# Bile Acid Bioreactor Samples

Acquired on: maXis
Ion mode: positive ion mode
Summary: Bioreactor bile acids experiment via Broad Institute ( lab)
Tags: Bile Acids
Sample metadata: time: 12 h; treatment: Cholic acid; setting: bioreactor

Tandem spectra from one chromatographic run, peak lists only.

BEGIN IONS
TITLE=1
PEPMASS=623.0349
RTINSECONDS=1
540.0057 999
623.0323 993
477.9912 399
558.0175 301
455.9886 240
475.9944 209
393.9710 205
413.9778 140
415.9719 131
331.9536 120
END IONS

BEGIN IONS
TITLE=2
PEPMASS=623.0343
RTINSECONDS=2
540.0052 999
623.0321 997
477.9895 353
558.0166 311
475.9937 193
393.9698 172
455.9868 169
415.9724 154
413.9783 148
541.0083 138
END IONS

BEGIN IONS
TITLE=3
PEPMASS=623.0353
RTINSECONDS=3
623.0324 999
540.0065 980
477.9902 367
558.0173 277
475.9925 223
455.9881 172
393.9729 158
415.9726 149
413.9766 121
541.0090 116
END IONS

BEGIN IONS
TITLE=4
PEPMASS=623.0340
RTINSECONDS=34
623.0316 999
540.0058 990
477.9892 385
558.0169 291
475.9944 210
455.9883 171
393.9705 156
413.9772 140
415.9730 127
541.0098 99
END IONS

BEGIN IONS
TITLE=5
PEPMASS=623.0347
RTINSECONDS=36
623.0315 999
540.0060 763
477.9897 320
558.0174 242
393.9692 147
475.9942 141
455.9859 123
541.0114 115
413.9750 92
415.9720 91
END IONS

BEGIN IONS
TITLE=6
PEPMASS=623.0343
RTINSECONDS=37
623.0320 999
540.0060 847
477.9897 328
558.0165 314
475.9925 154
393.9706 147
455.9865 136
415.9731 135
541.0081 116
413.9758 89
END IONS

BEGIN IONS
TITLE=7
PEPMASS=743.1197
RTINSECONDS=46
622.0292 999
105.0707 223
122.0973 145
623.0331 135
624.0226 30
END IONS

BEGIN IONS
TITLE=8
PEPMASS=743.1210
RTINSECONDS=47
622.0295 999
105.0696 282
623.0324 173
122.0955 154
106.0731 33
END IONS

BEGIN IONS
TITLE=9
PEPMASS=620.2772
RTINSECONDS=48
540.0059 999
477.9893 369
558.0170 302
393.9712 226
455.9894 191
475.9938 191
413.9759 107
415.9706 105
541.0101 101
331.9550 75
END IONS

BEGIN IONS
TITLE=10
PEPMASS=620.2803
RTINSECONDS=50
540.0067 999
477.9890 348
558.0155 308
455.9869 204
393.9706 187
475.9930 162
415.9713 144
413.9750 122
197.1289 106
331.9531 88
END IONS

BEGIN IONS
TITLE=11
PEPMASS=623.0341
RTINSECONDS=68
540.0057 999
623.0317 986
477.9886 409
558.0158 338
475.9936 210
455.9868 186
393.9700 167
413.9773 143
415.9725 137
541.0096 123
END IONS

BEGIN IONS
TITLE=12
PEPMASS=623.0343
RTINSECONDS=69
540.0064 999
623.0311 966
477.9900 363
558.0165 267
475.9933 196
455.9858 194
393.9700 165
415.9718 134
413.9757 113
541.0097 94
END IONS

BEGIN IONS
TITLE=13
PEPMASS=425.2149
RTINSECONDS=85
244.1261 999
314.1748 266
217.1145 202
183.1515 144
203.1069 108
213.0833 106
147.0771 104
157.1315 95
195.1133 95
215.1386 92
END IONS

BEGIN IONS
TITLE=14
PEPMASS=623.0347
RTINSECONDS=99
623.0328 999
540.0063 971
477.9892 347
558.0161 337
475.9925 222
393.9701 166
455.9863 158
413.9776 130
415.9718 115
331.9533 107
END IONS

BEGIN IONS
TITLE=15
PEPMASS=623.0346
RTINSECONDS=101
623.0322 999
540.0063 940
477.9885 391
558.0179 306
393.9708 210
475.9939 199
455.9881 157
415.9715 137
413.9775 117
541.0078 101
END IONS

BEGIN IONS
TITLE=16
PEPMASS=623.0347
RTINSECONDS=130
540.0070 999
623.0316 912
477.9899 365
558.0166 344
475.9935 220
455.9888 190
393.9711 180
415.9730 133
413.9766 126
541.0079 103
END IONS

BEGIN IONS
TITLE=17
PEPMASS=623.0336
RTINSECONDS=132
623.0322 999
540.0056 985
477.9891 460
558.0168 339
393.9697 214
475.9935 194
455.9867 178
415.9725 152
413.9755 146
541.0094 121
END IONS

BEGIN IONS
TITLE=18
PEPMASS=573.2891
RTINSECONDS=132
187.1080 999
227.1011 990
199.1061 449
217.1306 434
268.0950 265
213.1234 257
314.1717 236
428.2204 232
216.0956 159
331.1643 157
END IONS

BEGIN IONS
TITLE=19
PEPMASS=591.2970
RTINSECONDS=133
332.1445 999
185.0945 296
223.1534 286
591.3033 225
235.0936 158
110.0714 128
203.0999 125
333.1432 122
138.0591 119
361.1952 115
END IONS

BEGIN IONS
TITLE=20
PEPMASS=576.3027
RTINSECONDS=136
314.1718 999
217.1232 547
245.1274 518
428.2122 386
213.1245 365
331.1622 363
429.2149 163
120.0817 120
315.1757 119
198.1201 118
END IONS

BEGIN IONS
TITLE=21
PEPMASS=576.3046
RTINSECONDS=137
314.1711 999
266.1237 373
428.2119 277
217.1330 242
217.1178 238
331.1614 205
213.1213 202
245.1261 173
363.1727 153
195.1103 125
END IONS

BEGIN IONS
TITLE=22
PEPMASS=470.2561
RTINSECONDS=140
244.1324 999
181.1330 766
147.0758 611
227.0839 254
199.0880 233
130.0507 222
171.0990 187
209.1250 134
245.1301 133
183.1463 131
END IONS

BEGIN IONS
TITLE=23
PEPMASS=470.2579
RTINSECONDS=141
244.1305 999
181.1330 648
147.0759 455
199.0917 361
209.1268 257
181.0985 213
171.0960 167
182.1387 161
227.0880 136
155.0824 121
END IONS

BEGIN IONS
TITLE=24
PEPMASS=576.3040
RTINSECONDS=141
314.1708 999
217.1183 282
315.1721 191
266.1257 106
363.1791 99
576.2982 88
573.3158 80
428.2138 78
235.1186 74
245.1275 62
END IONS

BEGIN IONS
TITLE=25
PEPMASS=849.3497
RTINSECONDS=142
229.1523 999
475.1648 726
588.2496 710
262.1045 430
245.0787 366
358.1613 289
375.1850 270
244.0930 200
346.1223 194
716.3121 190
END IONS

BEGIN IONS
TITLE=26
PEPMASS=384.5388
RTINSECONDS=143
266.1247 999
110.0714 834
183.1487 445
363.1789 441
155.0930 430
217.1175 367
235.1195 359
101.0712 252
249.0988 222
286.1754 211
END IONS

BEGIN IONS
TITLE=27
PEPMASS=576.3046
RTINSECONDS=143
314.1702 999
217.1184 276
363.1773 152
315.1725 145
266.1242 105
573.3141 71
576.2972 57
428.2099 51
235.1192 51
155.0933 48
END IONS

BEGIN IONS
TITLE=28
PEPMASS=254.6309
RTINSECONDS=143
210.0578 999
110.0715 816
164.0556 214
84.0451 161
165.0552 143
141.0653 115
227.1085 100
195.1103 91
138.0382 84
93.0448 74
END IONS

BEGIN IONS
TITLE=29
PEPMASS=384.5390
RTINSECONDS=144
110.0709 999
266.1239 800
183.1486 487
363.1781 424
286.1758 386
155.0928 366
217.1182 327
235.1186 309
211.1427 259
101.0713 241
END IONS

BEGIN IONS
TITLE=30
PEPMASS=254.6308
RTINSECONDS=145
210.0594 999
110.0705 591
211.0610 205
164.0529 192
158.1149 105
166.0653 105
212.0533 102
223.1545 83
209.1022 71
95.0587 70
END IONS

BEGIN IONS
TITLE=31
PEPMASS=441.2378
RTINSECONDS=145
227.1024 999
197.1302 680
169.1317 651
326.1704 594
198.1289 196
245.1154 188
213.1257 176
116.0693 153
290.1241 145
147.1144 143
END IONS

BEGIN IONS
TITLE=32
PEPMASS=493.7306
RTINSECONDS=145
230.1138 999
155.0824 169
229.1543 157
241.0845 46
240.0996 41
343.1930 41
240.1663 38
213.0903 35
129.0674 34
268.1645 34
END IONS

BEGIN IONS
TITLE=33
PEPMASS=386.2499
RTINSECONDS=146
110.0710 999
183.1493 572
155.0932 413
266.1259 255
207.1232 236
249.0980 182
235.1169 180
211.1426 129
208.1092 122
267.1289 119
END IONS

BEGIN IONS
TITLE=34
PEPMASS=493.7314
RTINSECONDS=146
230.1134 999
229.1529 228
155.0812 209
129.1031 43
240.0958 40
127.0861 38
268.1653 37
213.0898 36
183.1494 35
343.1971 34
END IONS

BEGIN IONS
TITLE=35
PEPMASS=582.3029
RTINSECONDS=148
314.1704 999
217.1156 236
315.1742 161
215.1420 141
582.3035 103
227.1091 103
244.1270 101
317.1421 98
278.1239 95
95.0567 74
END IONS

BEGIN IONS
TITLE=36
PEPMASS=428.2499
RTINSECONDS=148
147.0763 999
244.1279 737
197.1271 480
169.1345 429
269.1059 236
130.0467 232
86.0969 205
157.1323 187
227.1033 183
215.1386 180
END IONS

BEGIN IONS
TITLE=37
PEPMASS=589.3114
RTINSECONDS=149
314.1726 999
215.1369 477
217.1188 401
589.3163 273
230.1131 246
315.1758 206
244.1337 199
213.1218 187
292.1425 184
136.0863 134
END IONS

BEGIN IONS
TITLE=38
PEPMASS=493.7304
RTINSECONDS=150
229.1547 999
230.1127 546
230.1571 222
258.1075 115
240.0966 106
129.0655 85
354.1385 83
244.0893 83
216.0943 81
127.0839 75
END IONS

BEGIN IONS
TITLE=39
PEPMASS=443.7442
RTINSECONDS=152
217.1173 999
314.1707 714
235.1182 642
391.1714 395
363.1758 285
315.1730 176
227.1016 175
199.1088 154
213.1284 126
183.1463 125
END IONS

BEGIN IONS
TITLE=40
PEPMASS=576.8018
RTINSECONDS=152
217.1190 999
314.1725 551
428.2166 328
575.2878 294
245.1289 290
331.1606 215
226.1154 118
315.1786 109
244.1275 105
230.1104 103
END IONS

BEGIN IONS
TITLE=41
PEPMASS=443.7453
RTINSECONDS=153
235.1182 999
217.1180 957
314.1695 841
363.1783 587
218.1252 266
296.1608 193
391.1731 190
110.0680 186
207.1272 184
129.1002 151
END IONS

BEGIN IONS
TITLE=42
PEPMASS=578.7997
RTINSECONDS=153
217.1185 999
314.1707 299
218.1264 100
578.8009 97
315.1751 76
350.1429 71
428.2142 64
576.2901 50
235.1229 50
199.1125 50
END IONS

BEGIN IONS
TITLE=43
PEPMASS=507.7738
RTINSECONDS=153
314.1706 999
110.0718 861
217.1197 489
244.1635 484
227.1139 247
266.1229 222
491.2393 202
102.0550 153
315.1753 145
474.2025 142
END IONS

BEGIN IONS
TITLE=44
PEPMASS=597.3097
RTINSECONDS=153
314.1693 999
227.1150 318
217.1204 188
597.3133 154
552.2809 139
110.0728 119
129.0990 109
173.1299 103
244.0868 95
187.0553 85
END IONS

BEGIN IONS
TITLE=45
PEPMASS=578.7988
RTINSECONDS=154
217.1186 999
314.1699 175
218.1230 114
578.7948 92
354.1746 67
337.1509 49
469.2058 45
576.2841 43
199.1071 36
END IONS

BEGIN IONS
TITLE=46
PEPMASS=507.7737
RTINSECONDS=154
314.1702 999
217.1186 886
266.1237 201
244.1653 200
363.1784 171
474.2083 151
491.2314 118
315.1698 116
296.1583 100
227.1061 95
END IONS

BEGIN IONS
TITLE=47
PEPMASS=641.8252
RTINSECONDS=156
314.1709 999
217.1168 199
315.1726 154
641.8168 138
397.1637 115
269.1061 111
573.3137 72
316.1766 54
363.1764 54
524.3033 36
END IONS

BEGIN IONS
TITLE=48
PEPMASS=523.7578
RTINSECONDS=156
217.1176 999
314.1701 578
218.1211 154
183.1475 114
244.0912 106
231.1003 96
244.1296 94
133.0619 75
129.1003 73
245.1157 67
END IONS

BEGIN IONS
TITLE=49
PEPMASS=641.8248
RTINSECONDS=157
314.1700 999
217.1194 271
269.1079 177
315.1766 134
332.1405 92
641.8162 77
397.1683 66
363.1718 54
241.1086 53
398.1616 47
END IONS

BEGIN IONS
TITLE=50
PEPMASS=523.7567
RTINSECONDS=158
217.1181 999
245.1126 207
201.1244 159
244.0923 128
314.1703 98
244.1293 93
218.1208 92
133.0602 91
199.1062 82
229.1179 82
END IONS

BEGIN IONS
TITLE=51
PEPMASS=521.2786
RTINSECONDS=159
217.1177 999
245.1130 563
201.1239 374
229.1174 259
129.1025 184
218.1227 131
244.0935 130
244.1314 122
199.1073 104
314.1700 84
END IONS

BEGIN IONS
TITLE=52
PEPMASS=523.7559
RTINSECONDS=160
217.1180 999
245.1130 472
201.1241 328
229.1176 282
218.1209 122
244.0946 119
443.2134 97
314.1714 92
129.1023 90
246.1147 88
END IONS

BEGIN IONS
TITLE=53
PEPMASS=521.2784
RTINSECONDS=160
245.1134 999
217.1175 956
201.1234 599
229.1181 405
443.2124 204
246.1161 185
129.1020 185
133.0600 144
259.0921 143
358.1602 138
END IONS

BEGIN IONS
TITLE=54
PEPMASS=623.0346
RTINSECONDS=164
623.0307 999
540.0050 775
477.9895 310
558.0153 302
475.9948 139
393.9682 128
455.9860 112
413.9747 93
331.9563 91
415.9731 79
END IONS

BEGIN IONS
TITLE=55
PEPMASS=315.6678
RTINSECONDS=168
129.1025 999
120.0813 607
272.1331 597
240.1326 342
222.1240 308
183.1236 262
258.1594 262
130.0485 231
200.1514 226
84.0806 201
END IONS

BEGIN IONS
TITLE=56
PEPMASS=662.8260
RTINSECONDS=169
314.1700 999
231.0944 871
662.8233 838
203.1032 482
244.1294 434
346.1222 420
475.1642 393
253.1314 386
230.1123 338
116.0680 330
END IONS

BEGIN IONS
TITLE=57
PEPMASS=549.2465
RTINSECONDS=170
244.1292 999
229.1543 394
211.1442 149
183.1492 66
147.0769 66
230.1573 61
310.2119 60
369.1401 57
241.0812 52
463.2528 50
END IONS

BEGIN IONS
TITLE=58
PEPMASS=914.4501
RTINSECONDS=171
914.4494 999
698.3342 832
585.2510 254
699.3455 213
680.3283 153
201.1282 109
670.3399 106
217.1176 96
681.3209 94
344.1789 80
END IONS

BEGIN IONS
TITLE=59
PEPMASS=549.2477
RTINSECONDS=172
244.1288 999
229.1557 637
215.1373 234
211.1431 223
463.2567 172
369.1406 149
245.0771 129
241.0810 94
244.0939 83
230.1562 82
END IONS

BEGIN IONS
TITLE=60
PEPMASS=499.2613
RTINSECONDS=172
314.1700 999
217.1186 783
474.2080 694
346.1503 175
315.1711 173
475.2100 136
296.1598 129
446.2141 123
363.1756 121
218.1225 77
END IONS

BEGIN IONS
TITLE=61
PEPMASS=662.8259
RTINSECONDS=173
314.1725 999
662.8254 757
203.1043 672
231.0983 579
315.1737 230
330.2006 216
217.1198 208
110.0709 204
217.0776 202
253.1286 183
END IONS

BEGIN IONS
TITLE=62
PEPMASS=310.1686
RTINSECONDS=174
244.1656 999
147.1123 519
217.1336 476
104.0534 315
130.0867 271
129.1023 221
120.0800 216
226.1543 201
245.1670 154
84.0809 108
END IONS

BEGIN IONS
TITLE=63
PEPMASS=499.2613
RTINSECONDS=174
314.1703 999
217.1176 957
474.2089 639
346.1510 191
315.1746 164
363.1779 164
475.2097 160
296.1602 138
446.2146 125
266.1237 110
END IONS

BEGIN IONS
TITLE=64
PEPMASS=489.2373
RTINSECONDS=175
244.1288 999
217.1346 566
245.1187 563
341.1820 378
86.0961 329
110.0724 246
120.0789 239
244.1682 213
136.0760 197
201.1240 189
END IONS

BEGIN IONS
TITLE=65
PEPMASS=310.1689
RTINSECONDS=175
244.1652 999
147.1127 621
217.1322 492
104.0525 294
120.0800 290
129.1015 228
130.0857 159
226.1553 153
245.1262 148
245.1687 137
END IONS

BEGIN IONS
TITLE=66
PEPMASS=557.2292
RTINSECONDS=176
245.1124 999
173.1288 248
136.0761 124
246.1171 107
201.1224 107
230.1113 71
376.1137 62
344.1819 57
283.1423 56
211.1420 56
END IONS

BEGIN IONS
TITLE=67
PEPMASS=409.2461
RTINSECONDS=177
139.1231 999
153.1020 257
215.1384 242
167.1165 214
169.1337 173
195.1112 128
216.1245 106
183.1462 100
181.0988 93
129.1032 91
END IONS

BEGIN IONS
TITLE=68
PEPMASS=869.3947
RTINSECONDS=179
522.2181 999
324.1537 752
635.3033 691
670.3379 628
671.3306 621
523.2203 324
607.3018 281
296.1232 272
393.1733 250
230.1131 205
END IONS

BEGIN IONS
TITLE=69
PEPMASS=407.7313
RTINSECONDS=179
217.1179 999
183.1481 683
211.1434 488
312.1905 336
159.0764 286
187.0720 270
215.1383 260
244.1286 246
359.1932 150
199.1072 149
END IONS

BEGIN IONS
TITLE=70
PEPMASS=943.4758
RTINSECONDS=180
730.3601 999
943.4711 763
731.3638 356
397.2098 300
610.3163 187
709.3903 173
284.1275 164
496.2736 158
625.3202 114
497.2788 91
END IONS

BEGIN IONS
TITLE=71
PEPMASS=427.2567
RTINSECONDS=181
215.1391 999
128.1071 733
139.1227 405
155.0810 359
213.1238 313
185.1288 259
127.0867 206
157.1334 199
169.0977 182
195.1133 163
END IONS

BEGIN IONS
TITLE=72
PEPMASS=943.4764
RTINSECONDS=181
730.3591 999
943.4722 734
397.2064 340
731.3641 307
230.1164 299
610.3214 282
496.2835 277
284.1237 268
709.3744 221
326.2078 206
END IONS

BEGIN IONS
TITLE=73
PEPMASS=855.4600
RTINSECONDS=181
642.3473 999
644.0088 734
855.4540 468
643.3475 395
496.2800 389
397.2056 315
284.1239 291
625.3136 287
230.1127 224
838.4310 224
END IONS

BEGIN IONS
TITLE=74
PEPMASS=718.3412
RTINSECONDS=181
245.0765 999
586.1981 726
230.1155 663
428.2149 539
718.3361 494
457.1567 478
244.1288 459
341.1749 296
314.1716 263
326.1731 253
END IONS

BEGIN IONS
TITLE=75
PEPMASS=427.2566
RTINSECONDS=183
215.1384 999
284.1238 912
155.0819 725
128.1070 509
139.1231 482
186.1243 408
127.0860 401
141.1023 330
185.1291 296
169.0972 288
END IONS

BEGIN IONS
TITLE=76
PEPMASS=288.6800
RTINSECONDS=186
110.0709 999
178.1335 578
223.1549 564
116.0700 267
251.1496 207
198.0562 134
138.0655 81
111.0732 74
132.0127 69
170.0619 62
END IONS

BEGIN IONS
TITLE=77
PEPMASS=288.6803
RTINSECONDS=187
110.0696 999
223.1545 696
178.1333 559
116.0693 170
251.1502 170
138.0664 107
111.0733 92
206.1273 58
95.0535 48
224.1552 46
END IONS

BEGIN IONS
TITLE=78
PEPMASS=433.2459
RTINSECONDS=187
263.1398 999
229.1557 204
141.1012 195
226.1182 178
174.0645 143
120.0814 139
264.1418 119
86.0988 111
129.1014 107
143.1177 100
END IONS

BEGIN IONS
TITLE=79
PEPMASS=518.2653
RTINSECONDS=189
133.0859 999
177.1124 415
89.0595 411
229.1552 115
503.3045 79
134.0885 57
87.0456 38
178.1193 33
221.1385 30
END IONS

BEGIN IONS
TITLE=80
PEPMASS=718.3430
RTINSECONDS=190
229.1537 999
341.1800 672
718.3382 387
475.2167 329
230.1127 271
110.0690 189
244.1290 182
342.1807 182
245.1266 164
116.0697 147
END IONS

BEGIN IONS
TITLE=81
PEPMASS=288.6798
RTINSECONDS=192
110.0713 999
223.1550 518
178.1343 469
116.0703 230
251.1497 195
224.1588 78
111.0736 61
206.1284 61
179.1366 50
138.0659 49
END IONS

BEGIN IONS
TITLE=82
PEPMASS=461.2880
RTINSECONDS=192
110.0715 999
223.1547 989
178.1342 567
251.1501 395
183.1507 201
229.1524 106
111.0741 91
224.1562 86
206.1289 86
120.0808 84
END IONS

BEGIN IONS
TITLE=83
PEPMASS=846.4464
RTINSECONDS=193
230.1129 999
563.3069 334
533.2938 304
231.1132 180
434.2254 171
464.2370 171
564.3137 168
846.4341 150
329.1834 125
599.3300 120
END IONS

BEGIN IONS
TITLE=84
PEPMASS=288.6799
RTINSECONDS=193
110.0711 999
178.1339 452
223.1553 419
116.0709 223
251.1500 172
206.1286 77
111.0736 69
224.1572 64
179.1358 51
138.0654 33
END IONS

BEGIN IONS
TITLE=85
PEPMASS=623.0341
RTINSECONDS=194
623.0319 999
540.0057 958
477.9886 344
558.0153 220
393.9704 183
475.9919 176
415.9715 165
413.9770 143
455.9886 124
541.0085 86
END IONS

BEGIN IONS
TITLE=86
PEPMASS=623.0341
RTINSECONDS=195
540.0062 999
623.0305 939
477.9890 324
558.0145 272
393.9700 196
475.9942 181
455.9877 166
413.9779 134
541.0082 124
415.9698 123
END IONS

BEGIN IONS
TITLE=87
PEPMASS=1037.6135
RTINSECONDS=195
229.1526 999
491.2820 204
518.2535 145
203.1006 105
230.1167 101
541.3339 101
492.2911 90
540.2311 89
229.0909 73
531.8146 73
END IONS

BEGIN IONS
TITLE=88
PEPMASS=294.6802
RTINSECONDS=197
122.0727 999
235.1559 838
263.1491 668
95.0601 402
116.0713 302
264.1497 142
146.0581 130
236.1543 113
150.0644 111
229.1078 109
END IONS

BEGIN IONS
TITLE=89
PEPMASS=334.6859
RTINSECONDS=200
201.1236 999
212.1029 509
167.0810 429
229.1553 416
156.1014 377
184.1082 336
195.0755 202
141.1024 179
125.0706 163
86.0963 141
END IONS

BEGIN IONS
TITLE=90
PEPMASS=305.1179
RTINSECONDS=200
100.0204 999
146.0285 883
110.0692 136
147.0246 133
105.0012 117
278.1758 89
127.1247 73
104.0565 70
207.1266 70
83.0589 67
END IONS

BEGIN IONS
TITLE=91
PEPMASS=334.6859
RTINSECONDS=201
201.1236 999
167.0816 541
212.1034 494
229.1523 470
156.1029 456
184.1085 437
141.1018 422
86.0972 331
195.0756 173
309.1429 141
END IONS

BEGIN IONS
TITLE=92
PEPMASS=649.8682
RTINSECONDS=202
133.0856 999
177.1116 829
635.3846 797
230.1135 380
221.1382 320
428.2144 243
89.0606 238
636.3867 141
265.1662 120
175.0975 112
END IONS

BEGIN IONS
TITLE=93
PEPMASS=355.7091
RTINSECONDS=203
209.0910 999
181.0952 919
215.1382 775
169.1311 615
199.1075 467
280.1642 394
197.1279 374
308.1591 354
227.1031 266
155.0813 258
END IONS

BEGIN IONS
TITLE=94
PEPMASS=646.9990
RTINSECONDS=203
428.2127 999
230.1144 706
645.3301 232
323.1728 226
331.1610 187
343.1978 168
429.2138 157
245.1276 148
644.3047 135
120.0804 134
END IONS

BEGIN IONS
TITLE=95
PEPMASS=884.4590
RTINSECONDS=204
884.4537 999
710.3510 255
230.1130 222
516.2863 201
711.3599 105
597.2632 104
342.1854 57
471.2285 57
440.2495 49
369.1816 49
END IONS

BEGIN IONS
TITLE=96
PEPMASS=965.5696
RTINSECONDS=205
965.5672 999
751.4350 288
230.1141 121
428.2158 95
211.1453 89
752.4271 75
326.2101 61
650.3917 52
852.4762 44
527.2899 42
END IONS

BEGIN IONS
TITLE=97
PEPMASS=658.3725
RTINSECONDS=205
658.3692 999
229.1532 477
245.1183 383
183.1501 343
357.2127 270
211.1435 259
461.2386 230
230.1118 184
326.2057 176
284.1353 174
END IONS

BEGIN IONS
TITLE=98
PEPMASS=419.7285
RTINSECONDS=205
230.1134 999
155.0807 545
337.2219 429
183.1490 404
217.1335 331
213.0854 303
252.1346 269
245.1283 225
365.2195 194
399.2034 154
END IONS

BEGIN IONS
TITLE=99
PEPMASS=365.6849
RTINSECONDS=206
167.0813 999
244.1655 977
217.1336 383
147.1131 318
226.1539 161
245.1676 155
130.0862 146
129.1020 123
245.1289 107
218.1379 77
END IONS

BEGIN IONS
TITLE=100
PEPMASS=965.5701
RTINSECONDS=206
965.5642 999
751.4308 207
230.1143 147
428.2054 78
707.3950 75
731.3615 73
643.3237 70
730.3558 65
752.4184 61
852.4866 53
END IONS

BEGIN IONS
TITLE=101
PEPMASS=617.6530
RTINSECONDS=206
316.1862 999
341.1823 306
211.1437 250
244.1296 194
230.1146 154
317.1888 143
332.1440 137
302.1489 103
120.0802 97
183.1500 94
END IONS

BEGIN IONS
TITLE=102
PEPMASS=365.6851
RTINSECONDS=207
167.0813 999
244.1655 929
217.1329 379
147.1131 370
129.1022 190
226.1533 163
245.1679 131
130.0874 110
245.1292 102
168.0852 100
END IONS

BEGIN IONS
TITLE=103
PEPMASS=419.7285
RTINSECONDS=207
230.1122 999
217.1333 470
337.2233 470
183.1480 367
155.0813 353
213.0870 296
365.2175 288
399.2041 210
252.1360 193
245.1282 188
END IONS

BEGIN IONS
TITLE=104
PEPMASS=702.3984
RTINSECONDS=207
245.1130 999
702.3965 901
213.1239 322
489.2333 136
310.1758 128
217.1324 125
195.1133 98
246.1129 95
230.1139 88
229.1539 80
END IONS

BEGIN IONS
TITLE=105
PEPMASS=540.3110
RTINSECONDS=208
215.1393 999
200.1393 658
228.1339 161
216.1422 101
308.1965 98
316.1861 79
537.3043 78
183.1131 74
409.2445 71
155.1181 62
END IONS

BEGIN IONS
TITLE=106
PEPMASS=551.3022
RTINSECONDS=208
326.2074 999
200.1393 622
215.1389 255
229.1539 249
228.1333 170
327.2090 105
437.7385 84
201.1422 80
155.1189 66
201.1229 48
END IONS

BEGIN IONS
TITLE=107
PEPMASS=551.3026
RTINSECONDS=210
326.2071 999
200.1396 427
215.1384 241
229.1547 218
327.2109 118
228.1353 116
230.1101 61
201.1240 60
183.1137 58
155.1185 57
END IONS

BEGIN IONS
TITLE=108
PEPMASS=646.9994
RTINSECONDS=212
428.2144 999
331.1577 357
323.1727 311
429.2147 217
226.1190 181
230.1154 170
195.1104 153
266.1252 137
212.1426 136
120.0785 128
END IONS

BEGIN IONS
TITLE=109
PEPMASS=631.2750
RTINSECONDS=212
229.0966 999
258.1073 292
184.0756 284
241.0808 169
230.1020 160
183.0910 155
147.0764 112
215.1401 109
276.1194 92
183.1532 76
END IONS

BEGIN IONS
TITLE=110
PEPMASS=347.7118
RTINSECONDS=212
227.1754 999
255.1696 699
227.1019 311
114.0933 277
244.1272 261
169.1346 247
128.1078 227
110.0704 167
228.1733 148
199.1803 143
END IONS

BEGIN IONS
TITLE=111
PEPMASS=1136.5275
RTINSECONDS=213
1136.5309 999
923.4130 203
924.4222 154
1038.5533 138
610.3256 84
1039.5411 82
709.3973 78
826.4293 63
497.2476 48
284.1291 48
END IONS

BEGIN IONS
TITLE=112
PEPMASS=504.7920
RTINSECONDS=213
230.1129 999
226.1187 142
213.0870 131
468.2454 119
231.1153 111
339.2026 64
215.1389 63
197.1275 52
438.2702 51
325.1864 50
END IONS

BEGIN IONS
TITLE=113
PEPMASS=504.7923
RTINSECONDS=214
230.1138 999
226.1179 184
213.0846 158
231.1157 127
468.2416 114
215.1384 97
339.2004 87
197.1283 84
101.0714 81
438.2706 68
END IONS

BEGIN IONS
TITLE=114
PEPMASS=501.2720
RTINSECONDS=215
230.1135 999
215.1384 915
136.0740 535
292.1276 450
272.1590 430
169.1339 380
116.0712 233
197.1262 224
229.1585 208
421.1705 190
END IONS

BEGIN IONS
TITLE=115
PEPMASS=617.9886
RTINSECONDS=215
360.1908 999
245.1278 912
217.1331 534
341.1828 383
244.1295 291
261.0890 273
505.2089 158
340.1319 146
358.1422 141
246.1338 140
END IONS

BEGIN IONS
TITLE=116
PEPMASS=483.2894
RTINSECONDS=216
215.1393 999
183.1497 200
211.1445 150
308.1971 130
391.2283 81
227.1400 77
244.1264 72
216.1413 65
184.1520 59
169.1320 59
END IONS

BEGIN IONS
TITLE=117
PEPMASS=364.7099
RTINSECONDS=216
229.1527 999
256.1389 987
244.1297 445
239.1114 428
112.0836 344
227.1729 300
199.1179 289
230.1573 267
221.1010 237
353.2016 234
END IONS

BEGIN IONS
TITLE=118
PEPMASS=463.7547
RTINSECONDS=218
245.1136 999
197.1283 207
246.1183 128
455.2658 121
342.1816 115
441.2478 113
217.1343 102
227.0995 80
209.0912 70
120.0803 68
END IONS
